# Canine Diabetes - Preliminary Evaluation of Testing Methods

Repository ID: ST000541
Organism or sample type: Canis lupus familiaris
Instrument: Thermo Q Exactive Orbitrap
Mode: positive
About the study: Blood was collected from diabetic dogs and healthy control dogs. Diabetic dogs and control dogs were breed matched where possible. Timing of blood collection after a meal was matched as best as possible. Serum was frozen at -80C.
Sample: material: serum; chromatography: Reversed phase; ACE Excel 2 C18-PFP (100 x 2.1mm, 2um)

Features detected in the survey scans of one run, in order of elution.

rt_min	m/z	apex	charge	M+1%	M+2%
7.32	305.156	4.8e5	-	-	-
7.32	283.174	4.7e5	-	-	-
7.32	127.039	2.7e5	-	-	-
7.32	161.064	1.1e5	-	-	-
7.32	102.064	8.6e4	-	-	-
7.33	82.022	4.4e5	-	-	-
7.33	114.128	9.6e4	-	-	-
7.35	192.138	6.0e5	1	12	-
7.35	223.093	2.0e5	-	-	-
7.35	183.101	9.3e4	-	-	-
7.35	82.019	9.0e4	-	-	-
7.35	139.123	8.3e4	-	-	-
7.38	236.128	4.4e5	-	-	-
7.38	225.109	1.9e5	-	-	-
7.41	74.060	3.4e5	-	-	-
7.41	367.149	2.3e5	1	18	-
7.41	295.005	1.3e5	-	-	-
7.41	154.086	7.2e4	-	-	-
7.42	143.073	3.3e5	-	-	-
7.42	192.069	3.1e5	-	-	-
7.42	188.128	1.9e5	-	-	-
7.42	195.113	8.9e4	-	-	-
7.42	188.528	8.0e4	-	-	-
7.42	275.146	7.3e4	-	-	-
7.43	144.081	3.2e5	1	16	-
7.43	189.525	2.1e5	-	-	-
7.43	184.076	2.1e5	1	16	-
7.43	160.075	2.0e5	-	-	-
7.43	175.034	1.5e5	-	-	-
7.43	267.042	1.2e5	-	-	-
7.43	108.536	7.9e4	-	-	-
7.43	375.140	7.7e4	-	-	-
7.45	314.180	1.8e5	-	-	-
7.45	126.057	1.4e5	-	-	-
7.45	319.135	1.4e5	-	-	-
7.46	223.107	3.8e5	-	-	-
7.46	231.170	3.3e5	-	-	-
7.46	136.112	2.5e5	-	-	-
7.48	152.036	8.1e5	-	-	-
7.48	140.528	2.5e5	-	-	-
7.48	317.095	2.2e5	-	-	-
7.48	172.133	7.7e4	-	-	-
7.49	204.122	8.5e4	-	-	-
7.49	97.065	7.9e4	-	-	-
7.50	82.022	4.7e5	-	-	-
7.50	281.113	4.5e5	-	-	-
7.50	179.068	1.8e5	-	-	-
7.50	83.517	1.7e5	-	-	-
7.50	170.081	1.2e5	-	-	-
7.50	139.075	8.3e4	-	-	-
7.52	194.175	2.1e5	-	-	-
7.52	257.128	1.9e5	-	-	-
7.52	135.062	1.5e5	-	-	-
7.52	183.113	1.4e5	-	-	-
7.52	90.550	1.1e5	-	-	-
7.52	158.117	1.0e5	-	-	-
7.53	349.182	4.1e5	-	-	-
7.53	327.200	2.9e5	-	-	-
7.53	180.099	1.9e5	1	8	-
7.53	243.182	1.9e5	2	29	-
7.53	77.999	1.6e5	-	-	-
7.53	179.581	1.4e5	-	-	-
7.53	90.506	1.3e5	-	-	-
7.53	90.548	1.2e5	-	-	-
7.54	102.061	2.0e5	-	-	-
7.54	172.102	1.9e5	-	-	-
7.56	131.107	2.3e5	1	10	-
7.56	193.973	1.1e5	-	-	-
7.56	104.532	1.0e5	-	-	-
7.56	103.532	8.4e4	-	-	-
7.57	117.091	1.9e5	-	-	-
7.57	102.006	1.9e5	-	-	-
7.57	156.102	1.0e5	-	-	-
7.58	224.091	5.8e5	-	-	-
7.58	73.065	2.4e5	-	-	-
7.58	166.144	2.1e5	-	-	-
7.58	152.036	1.9e5	-	-	-
7.58	127.111	7.6e4	-	-	-
7.58	433.160	7.6e4	-	-	-
7.61	171.993	5.7e5	-	-	-
7.61	169.085	1.8e5	-	-	-
7.62	261.122	5.1e5	-	-	-
7.62	292.067	7.5e4	-	-	-
7.63	143.072	9.6e5	-	-	-
7.63	163.052	9.6e5	2	16	-
7.63	74.023	8.6e5	-	-	-
7.63	243.053	8.0e5	-	-	-
7.63	115.053	7.8e5	-	-	-
7.63	170.060	6.4e5	-	-	-
7.63	221.092	5.9e5	-	-	-
7.63	151.544	5.2e5	-	-	-
7.63	447.132	4.7e5	-	-	-
7.63	142.539	4.1e5	-	-	-
7.63	281.114	3.7e5	-	-	-
7.63	203.083	3.4e5	-	-	-
7.63	162.110	2.8e5	-	-	-
7.63	158.059	2.7e5	-	-	-
7.63	249.060	2.5e5	-	-	-
7.63	77.038	2.3e5	-	-	-
7.63	305.021	1.5e5	-	-	-
